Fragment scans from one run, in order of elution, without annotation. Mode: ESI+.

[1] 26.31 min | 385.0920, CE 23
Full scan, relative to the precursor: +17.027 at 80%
strong (>30%): 385.0914
medium (5-30%): 88.9784 78.9523 89.0049 103.9278 78.9762 92.9155

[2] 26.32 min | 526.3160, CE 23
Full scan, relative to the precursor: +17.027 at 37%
strong (>30%): 75.1494 236.9674 58.9524 143.1750 120.7224

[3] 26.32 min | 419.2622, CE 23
strong (>30%): 53.0333 218.2452 378.0121 297.1724 174.2189

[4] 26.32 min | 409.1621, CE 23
strong (>30%): 409.1615
medium (5-30%): 280.3109 403.3887 232.9899 403.4307 103.1355 290.0660 60.9426 234.9097

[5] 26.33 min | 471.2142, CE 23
strong (>30%): 471.2142
medium (5-30%): 399.4804 416.3470 76.0062 90.0396 74.0107 307.8334

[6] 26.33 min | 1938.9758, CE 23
strong (>30%): 1908.0094 844.2737 580.7577 657.3392 422.7128 466.3381 252.7845 382.0619 153.7762

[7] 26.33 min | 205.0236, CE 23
strong (>30%): 205.0233
medium (5-30%): 88.9780 46.0197

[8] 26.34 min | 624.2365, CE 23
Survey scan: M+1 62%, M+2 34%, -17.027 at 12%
strong (>30%): 239.0946 74.8894 84.9011 422.2802 382.9520 217.9060 346.2942

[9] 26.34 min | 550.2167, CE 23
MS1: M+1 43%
strong (>30%): 180.8341 80.9427 542.2441 382.2911 283.8897

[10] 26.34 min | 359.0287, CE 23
strong (>30%): 199.0214 288.7418

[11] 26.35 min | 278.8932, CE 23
strong (>30%): 59.9939 50.0775 90.9374 59.9075 50.0432 63.0310

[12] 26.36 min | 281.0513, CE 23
strong (>30%): 281.0512 87.0924
medium (5-30%): 208.2116 211.7755

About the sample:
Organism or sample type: Homo sapiens
MS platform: Thermo Orbitrap Exploris 240
Strain: HFF-hTERT fibroblasts
Treatment: mock infection
Material: cultured fibroblast cells
Time: 48 hours post infection
Sample: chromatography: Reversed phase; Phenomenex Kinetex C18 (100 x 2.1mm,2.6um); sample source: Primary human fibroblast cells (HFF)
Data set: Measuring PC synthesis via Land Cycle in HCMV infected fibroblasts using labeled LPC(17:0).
